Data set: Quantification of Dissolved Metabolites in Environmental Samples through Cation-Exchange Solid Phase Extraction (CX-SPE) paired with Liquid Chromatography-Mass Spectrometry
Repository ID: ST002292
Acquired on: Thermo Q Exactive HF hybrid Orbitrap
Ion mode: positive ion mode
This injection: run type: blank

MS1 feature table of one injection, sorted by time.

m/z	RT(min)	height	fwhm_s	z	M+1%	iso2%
179.064	3.65	2.6e4	68	-	-	-
182.118	3.65	2.3e4	26	-	-	-
170.078	3.65	2.2e4	7	-	-	-
230.085	3.65	2.0e4	10	-	-	-
183.113	3.65	1.9e4	8	-	-	-
126.078	3.67	3.5e4	17	-	-	-
256.264	3.67	2.5e4	10	-	-	-
211.294	3.67	2.4e4	21	-	-	-
91.042	3.67	2.0e4	36	-	-	-
536.166	3.67	2.0e4	20	-	-	-
88.022	3.67	2.0e4	19	-	-	-
506.040	3.67	1.8e4	10	-	-	-
261.160	3.67	1.6e4	6	-	-	-
259.166	3.67	1.6e4	6	-	-	-
139.988	3.68	3.7e4	148	-	-	-
168.066	3.68	3.1e4	26	-	-	-
150.092	3.68	2.7e4	43	-	-	-
176.118	3.68	1.9e4	9	-	-	-
406.057	3.68	1.9e4	17	-	-	-
96.058	3.68	1.9e4	10	-	-	-
105.045	3.70	1.1e5	22	-	-	-
136.076	3.70	2.6e4	73	-	-	-
540.535	3.70	2.5e4	124	-	-	-
288.144	3.70	2.4e4	67	-	-	-
78.956	3.70	2.0e4	47	-	-	-
126.086	3.71	3.0e4	162	-	-	-
183.102	3.71	2.5e4	18	-	-	-
95.050	3.71	2.4e4	23	-	-	-
191.129	3.71	2.4e4	6	-	-	-
209.129	3.71	1.9e4	15	-	-	-
156.139	3.71	1.8e4	8	-	-	-
165.139	3.71	1.7e4	8	-	-	-
154.080	3.73	1.2e5	11	-	-	-
124.040	3.73	9.9e4	46	-	-	-
173.100	3.73	7.0e4	9	-	-	-
126.055	3.73	6.7e4	14	-	-	-
158.118	3.73	3.2e4	48	-	-	-
391.190	3.73	2.9e4	30	-	-	-
106.066	3.73	2.7e4	20	-	-	-
225.123	3.73	1.9e4	31	-	-	-
224.129	3.73	1.6e4	6	-	-	-
234.186	3.75	1.7e4	8	-	-	-
174.107	3.76	2.8e4	8	-	-	-
299.161	3.76	1.9e4	12	-	-	-
505.121	3.78	2.0e4	22	-	-	-
175.098	3.79	2.6e4	33	-	-	-
161.096	3.79	2.2e4	20	-	-	-
436.343	3.79	2.1e4	16	-	-	-
170.097	3.79	1.6e4	9	-	-	-
224.092	3.81	2.1e4	7	-	-	-
173.071	3.81	1.9e4	8	-	-	-
302.139	3.81	1.9e4	14	-	-	-
382.201	3.81	1.7e4	15	-	-	-
313.997	3.82	4.6e4	48	-	-	-
421.234	3.82	2.3e4	53	-	-	-
105.074	3.82	1.8e4	40	-	-	-
277.155	3.82	1.8e4	9	-	-	-
304.176	3.84	2.0e4	7	-	-	-
98.061	3.86	6.7e4	39	-	-	-
302.306	3.86	3.6e4	95	-	-	-
136.040	3.86	3.4e4	4	-	-	-
154.050	3.86	3.2e4	16	-	-	-
411.261	3.86	3.0e4	100	-	-	-
434.039	3.86	2.3e4	10	-	-	-
319.055	3.86	2.2e4	7	-	-	-
281.150	3.86	2.2e4	58	-	-	-
312.276	3.87	4.5e4	171	-	-	-
123.081	3.87	2.9e4	125	-	-	-
280.170	3.87	2.8e4	15	-	-	-
220.170	3.87	2.3e4	30	-	-	-
226.054	3.87	2.3e4	40	-	-	-
344.229	3.87	2.3e4	13	-	-	-
294.134	3.87	2.1e4	7	-	-	-
416.215	3.87	1.9e4	15	-	-	-
209.103	3.87	1.9e4	12	-	-	-
397.399	3.87	1.9e4	8	-	-	-
398.265	3.87	1.7e4	4	-	-	-
318.301	3.87	1.6e4	8	-	-	-
230.085	3.89	3.1e4	7	-	-	-
366.211	3.89	2.5e4	72	-	-	-
217.107	3.89	2.2e4	47	-	-	-
245.079	3.89	2.2e4	13	-	-	-
268.155	3.89	2.2e4	53	-	-	-
100.040	3.89	2.1e4	12	-	-	-
493.327	3.89	2.1e4	25	-	-	-
82.946	3.89	2.0e4	12	-	-	-
203.151	3.89	1.8e4	7	-	-	-
294.207	3.89	1.8e4	8	-	-	-
132.102	3.90	1.2e5	7	-	-	-
163.039	3.90	2.9e4	30	-	-	-
173.092	3.90	2.7e4	9	-	-	-
86.097	3.90	2.3e4	19	-	-	-
167.118	3.90	2.2e4	50	-	-	-
340.123	3.90	2.2e4	7	-	-	-
200.128	3.90	2.1e4	7	-	-	-
209.129	3.90	2.0e4	10	-	-	-
212.165	3.90	1.9e4	13	-	-	-
128.071	3.92	5.3e4	26	-	-	-
308.197	3.92	2.6e4	24	-	-	-
102.055	3.92	2.4e4	23	-	-	-
100.087	3.92	2.3e4	82	-	-	-
506.206	3.92	2.3e4	27	-	-	-
180.114	3.92	2.0e4	9	-	-	-
283.166	3.92	1.8e4	7	-	-	-
105.045	3.93	1.2e5	10	-	-	-
230.248	3.93	9.1e4	22	-	-	-
106.053	3.93	8.2e4	495	-	-	-
503.124	3.93	6.0e4	116	-	-	-
244.264	3.93	3.2e4	62	-	-	-
144.928	3.93	2.7e4	24	-	-	-
278.212	3.93	2.6e4	11	-	-	-
202.108	3.93	2.2e4	48	-	-	-
210.185	3.93	2.0e4	16	-	-	-
258.280	3.93	1.9e4	20	-	-	-
119.086	3.93	1.6e4	11	-	-	-
198.113	3.95	2.1e4	12	-	-	-
67.030	3.95	1.8e4	4	-	-	-
315.301	3.96	5.1e4	12	-	-	-
722.511	3.96	4.4e4	38	-	-	-
164.038	3.96	3.4e4	24	-	-	-
151.012	3.96	2.4e4	7	-	-	-
151.033	3.96	2.2e4	7	-	-	-
163.087	3.96	1.9e4	30	-	-	-
188.129	3.96	1.8e4	9	-	-	-
101.080	3.96	1.6e4	10	-	-	-
512.504	3.98	2.7e4	106	-	-	-
500.922	3.98	2.3e4	35	-	-	-
339.265	3.98	1.8e4	32	-	-	-
245.113	4.00	1.9e4	12	-	-	-
96.058	4.00	1.8e4	11	-	-	-
234.186	4.00	1.8e4	18	-	-	-
183.113	4.01	2.3e4	16	-	-	-
406.204	4.03	2.6e4	25	-	-	-
550.710	4.03	2.5e4	13	-	-	-
244.118	4.03	2.5e4	7	-	-	-
257.152	4.04	9.2e4	7	-	-	-
403.234	4.04	2.9e4	106	-	-	-
161.005	4.04	2.7e4	11	-	-	-
108.056	4.04	2.6e4	16	-	-	-
114.055	4.04	2.4e4	8	-	-	-
89.060	4.04	1.8e4	13	-	-	-
297.181	4.06	3.3e4	16	-	-	-
106.066	4.06	1.8e4	10	-	-	-
209.154	4.07	3.2e4	68	-	-	-
113.060	4.07	2.6e4	104	-	-	-
299.161	4.07	2.4e4	15	-	-	-
143.118	4.07	2.2e4	54	-	-	-
252.138	4.07	2.0e4	26	-	-	-
227.291	4.07	2.0e4	30	-	-	-
174.113	4.07	1.7e4	5	-	-	-
140.107	4.09	2.3e4	38	-	-	-
181.109	4.09	1.9e4	8	-	-	-
161.096	4.10	2.2e4	33	-	-	-
258.243	4.12	1.9e4	16	-	-	-
370.187	4.12	1.8e4	12	-	-	-
93.035	4.14	3.3e4	128	-	-	-
247.166	4.14	2.7e4	75	-	-	-
357.968	4.14	2.3e4	9	-	-	-
314.180	4.14	2.1e4	46	-	-	-
141.114	4.14	1.9e4	16	-	-	-
216.124	4.14	1.9e4	14	-	-	-
172.097	4.15	3.2e4	37	-	-	-
198.149	4.15	2.6e4	81	-	-	-
108.081	4.15	2.4e4	20	-	-	-
452.322	4.15	2.4e4	117	-	-	-
209.013	4.15	2.0e4	53	-	-	-
506.040	4.15	1.9e4	29	-	-	-
354.337	4.15	1.8e4	10	-	-	-
110.061	4.17	1.3e5	25	-	-	-
105.045	4.17	1.2e5	25	-	-	-
443.032	4.17	2.2e4	11	-	-	-
105.074	4.17	2.1e4	11	-	-	-
308.197	4.17	2.0e4	7	-	-	-
132.056	4.17	2.0e4	13	-	-	-
88.022	4.17	2.0e4	20	-	-	-
240.142	4.17	1.8e4	19	-	-	-
410.375	4.17	1.8e4	26	-	-	-
94.053	4.17	1.8e4	24	-	-	-
182.191	4.17	1.6e4	10	-	-	-
205.097	4.18	4.3e4	28	-	-	-
211.294	4.18	2.9e4	16	-	-	-
175.098	4.18	2.5e4	50	-	-	-
207.124	4.18	2.3e4	95	-	-	-
105.070	4.18	1.7e4	4	-	-	-
251.055	4.20	2.8e4	88	-	-	-
182.118	4.20	2.7e4	49	-	-	-
245.113	4.20	1.7e4	7	-	-	-
173.071	4.21	2.1e4	18	-	-	-
382.201	4.21	2.0e4	37	-	-	-
436.343	4.23	2.1e4	32	-	-	-
277.155	4.23	1.8e4	18	-	-	-
331.202	4.25	3.2e4	306	-	-	-
475.298	4.25	2.8e4	101	-	-	-
484.058	4.25	2.7e4	112	-	-	-
227.184	4.25	2.2e4	101	-	-	-
457.030	4.25	2.1e4	13	-	-	-
198.113	4.25	2.0e4	21	-	-	-
220.170	4.25	2.0e4	8	-	-	-
95.050	4.25	1.9e4	25	-	-	-
292.036	4.26	9.0e4	117	-	-	-
505.121	4.26	2.9e4	27	-	-	-
178.987	4.26	2.6e4	109	-	-	-
144.102	4.26	2.6e4	74	-	-	-
493.328	4.26	2.3e4	26	-	-	-
416.215	4.26	1.9e4	22	-	-	-
96.058	4.26	1.9e4	20	-	-	-
398.265	4.26	1.9e4	7	-	-	-
256.264	4.26	1.9e4	7	-	-	-
151.033	4.26	1.9e4	15	-	-	-
344.228	4.26	1.8e4	6	-	-	-
257.151	4.28	8.2e4	56	-	-	-
318.301	4.28	2.2e4	57	-	-	-
245.079	4.28	2.1e4	15	-	-	-
261.121	4.28	1.8e4	7	-	-	-
127.051	4.28	1.8e4	50	-	-	-
126.078	4.29	2.7e4	31	-	-	-
225.123	4.29	2.2e4	46	-	-	-
337.184	4.29	1.8e4	8	-	-	-
163.123	4.29	1.7e4	11	-	-	-
657.256	4.29	1.7e4	7	-	-	-
385.197	4.29	1.6e4	20	-	-	-
294.033	4.31	3.5e4	104	-	-	-
192.066	4.31	3.4e4	35	-	-	-
297.050	4.31	2.5e4	87	-	-	-
316.321	4.31	2.2e4	17	-	-	-
141.102	4.31	2.1e4	11	-	-	-
216.124	4.31	2.0e4	5	-	-	-
396.110	4.31	2.0e4	8	-	-	-
590.064	4.31	1.8e4	22	-	-	-
383.134	4.31	1.6e4	12	-	-	-
115.087	4.32	9.7e4	29	-	-	-
167.093	4.32	2.3e4	23	-	-	-
280.170	4.32	2.2e4	33	-	-	-
182.191	4.32	1.8e4	8	-	-	-
102.055	4.32	1.7e4	11	-	-	-
135.102	4.34	1.7e4	23	-	-	-
91.042	4.36	1.9e4	21	-	-	-
150.092	4.37	2.3e4	63	-	-	-
174.113	4.39	1.9e4	16	-	-	-
146.081	4.39	1.5e4	8	-	-	-
399.347	4.40	3.1e4	241	-	-	-
173.071	4.40	1.9e4	11	-	-	-
277.155	4.40	1.8e4	11	-	-	-
108.056	4.40	1.7e4	4	-	-	-
340.123	4.43	2.9e4	48	-	-	-
126.078	4.43	2.5e4	14	-	-	-
141.114	4.43	2.3e4	40	-	-	-
663.454	4.43	2.0e4	35	-	-	-
102.067	4.43	2.0e4	42	-	-	-
132.056	4.43	1.7e4	9	-	-	-
156.139	4.43	1.6e4	9	-	-	-
328.202	4.45	2.0e4	25	-	-	-
257.165	4.47	5.2e4	276	-	-	-
393.291	4.47	2.0e4	24	-	-	-
73.066	4.47	1.9e4	15	-	-	-
352.260	4.47	1.6e4	8	-	-	-
461.139	4.48	3.1e4	70	-	-	-
141.066	4.48	2.7e4	56	-	-	-
294.134	4.48	2.6e4	107	-	-	-
154.098	4.48	2.4e4	112	-	-	-
370.234	4.48	2.4e4	9	-	-	-
194.129	4.48	2.3e4	54	-	-	-
245.150	4.48	2.1e4	9	-	-	-
217.107	4.48	1.9e4	23	-	-	-
444.169	4.48	1.9e4	6	-	-	-
434.039	4.48	1.7e4	8	-	-	-
445.667	4.50	2.7e4	118	-	-	-
144.081	4.50	2.3e4	34	-	-	-
177.114	4.50	2.1e4	15	-	-	-
220.170	4.50	1.7e4	14	-	-	-
245.079	4.51	2.3e4	12	-	-	-
82.946	4.51	2.1e4	22	-	-	-
405.200	4.53	9.5e4	123	-	-	-
259.166	4.53	1.7e4	10	-	-	-
371.328	4.53	1.6e4	9	-	-	-
445.384	4.54	5.2e4	183	-	-	-
212.901	4.54	3.0e4	60	-	-	-
145.097	4.54	2.3e4	20	-	-	-
136.076	4.54	2.1e4	74	-	-	-
167.118	4.54	2.0e4	15	-	-	-
179.064	4.54	2.0e4	31	-	-	-
115.051	4.54	2.0e4	16	-	-	-
258.080	4.54	1.7e4	6	-	-	-
185.129	4.54	1.7e4	8	-	-	-
300.202	4.54	1.7e4	21	-	-	-
224.100	4.56	3.0e4	134	-	-	-
401.208	4.56	1.8e4	8	-	-	-
277.199	4.57	4.2e4	250	-	-	-
460.270	4.57	4.2e4	18	-	-	-
227.282	4.57	2.0e4	29	-	-	-
138.055	4.57	1.8e4	24	-	-	-
416.374	4.57	1.8e4	9	-	-	-
105.045	4.59	1.1e5	8	-	-	-
405.136	4.59	3.8e4	28	-	-	-
78.956	4.59	2.7e4	60	-	-	-
167.045	4.59	2.5e4	21	-	-	-
152.071	4.59	2.1e4	52	-	-	-
245.113	4.59	2.1e4	9	-	-	-
180.113	4.59	1.9e4	43	-	-	-
152.118	4.59	1.8e4	9	-	-	-
524.216	4.59	1.7e4	10	-	-	-
126.078	4.61	3.8e4	16	-	-	-
283.166	4.61	1.6e4	9	-	-	-
416.021	4.62	2.4e4	15	-	-	-
209.129	4.64	1.9e4	6	-	-	-
111.081	4.64	1.8e4	32	-	-	-
154.123	4.64	1.7e4	8	-	-	-
95.050	4.64	1.7e4	7	-	-	-
82.053	4.64	1.6e4	9	-	-	-
443.032	4.65	1.6e4	9	-	-	-
61.068	4.65	1.6e4	5	-	-	-
115.095	4.65	1.6e4	19	-	-	-
112.040	4.67	2.8e4	19	-	-	-
126.055	4.68	1.8e4	18	-	-	-
120.056	4.68	1.6e4	9	-	-	-
140.107	4.70	2.3e4	23	-	-	-
258.243	4.70	2.0e4	25	-	-	-
240.143	4.70	1.9e4	23	-	-	-
82.066	4.70	1.8e4	9	-	-	-
158.118	4.70	1.6e4	10	-	-	-
131.082	4.72	2.3e4	23	-	-	-
150.113	4.72	2.2e4	23	-	-	-
255.207	4.72	1.6e4	17	-	-	-
474.145	4.73	3.1e4	34	-	-	-
114.067	4.73	2.0e4	15	-	-	-
120.102	4.73	1.8e4	4	-	-	-
106.066	4.73	1.8e4	7	-	-	-
202.108	4.73	1.8e4	5	-	-	-
212.165	4.73	1.7e4	8	-	-	-
344.228	4.73	1.7e4	7	-	-	-
108.081	4.73	1.5e4	6	-	-	-
100.113	4.75	1.4e5	164	-	-	-
105.045	4.75	1.1e5	14	-	-	-
384.157	4.75	3.2e4	25	-	-	-
73.066	4.75	2.2e4	26	-	-	-
657.256	4.75	1.9e4	21	-	-	-
242.285	4.75	1.6e4	8	-	-	-
382.201	4.76	2.0e4	14	-	-	-
273.976	4.78	2.5e4	14	-	-	-
105.074	4.78	2.1e4	21	-	-	-
385.197	4.78	1.7e4	6	-	-	-
420.121	4.79	9.4e4	99	-	-	-
88.022	4.79	2.0e4	24	-	-	-
104.108	4.79	1.9e4	19	-	-	-
197.129	4.79	1.8e4	8	-	-	-
616.224	4.79	1.7e4	23	-	-	-
105.070	4.79	1.7e4	12	-	-	-
226.211	4.79	1.7e4	18	-	-	-
144.928	4.81	1.9e4	22	-	-	-
115.123	4.81	1.9e4	24	-	-	-
120.066	4.83	2.6e4	71	-	-	-
245.079	4.83	1.7e4	21	-	-	-
261.122	4.84	2.3e4	28	-	-	-
67.030	4.84	2.0e4	17	-	-	-
120.056	4.84	2.0e4	16	-	-	-
256.264	4.84	2.0e4	11	-	-	-
163.087	4.86	2.1e4	19	-	-	-
230.118	4.86	1.8e4	5	-	-	-
225.123	4.86	1.6e4	8	-	-	-
416.215	4.86	1.6e4	30	-	-	-
484.058	4.87	2.5e4	12	-	-	-
149.060	4.87	2.2e4	34	-	-	-
218.211	4.87	2.1e4	72	-	-	-
164.136	4.87	1.8e4	17	-	-	-
91.042	4.89	2.1e4	11	-	-	-
410.184	4.90	1.9e4	19	-	-	-
268.155	4.90	1.8e4	19	-	-	-
177.114	4.92	1.8e4	22	-	-	-
105.045	4.93	1.1e5	7	-	-	-
134.118	4.93	3.4e4	34	-	-	-
411.261	4.93	2.9e4	86	-	-	-
281.150	4.93	2.2e4	16	-	-	-
188.128	4.93	1.8e4	13	-	-	-
286.202	4.93	1.6e4	11	-	-	-
328.203	4.93	1.6e4	6	-	-	-
273.089	4.95	6.7e4	23	-	-	-
135.102	4.95	1.8e4	24	-	-	-
220.170	4.95	1.8e4	11	-	-	-
193.002	4.97	3.7e4	307	-	-	-
126.077	4.97	3.0e4	11	-	-	-
108.056	4.97	1.8e4	12	-	-	-
94.053	4.97	1.8e4	25	-	-	-
173.071	4.97	1.6e4	7	-	-	-
384.979	4.98	2.2e4	36	-	-	-
277.155	4.98	2.2e4	17	-	-	-
289.176	4.98	2.1e4	13	-	-	-
280.170	5.00	2.4e4	18	-	-	-
138.055	5.00	2.0e4	11	-	-	-
158.118	5.00	1.9e4	11	-	-	-
157.170	5.01	4.9e4	98	-	-	-
741.230	5.01	2.3e4	14	-	-	-
397.398	5.01	2.1e4	28	-	-	-
212.165	5.01	2.0e4	14	-	-	-
315.218	5.01	1.9e4	23	-	-	-
313.144	5.03	3.3e4	248	-	-	-
298.176	5.03	3.1e4	120	-	-	-
354.337	5.03	2.9e4	19	-	-	-
179.118	5.03	2.8e4	144	-	-	-
109.102	5.03	2.5e4	175	-	-	-
410.375	5.03	2.0e4	17	-	-	-
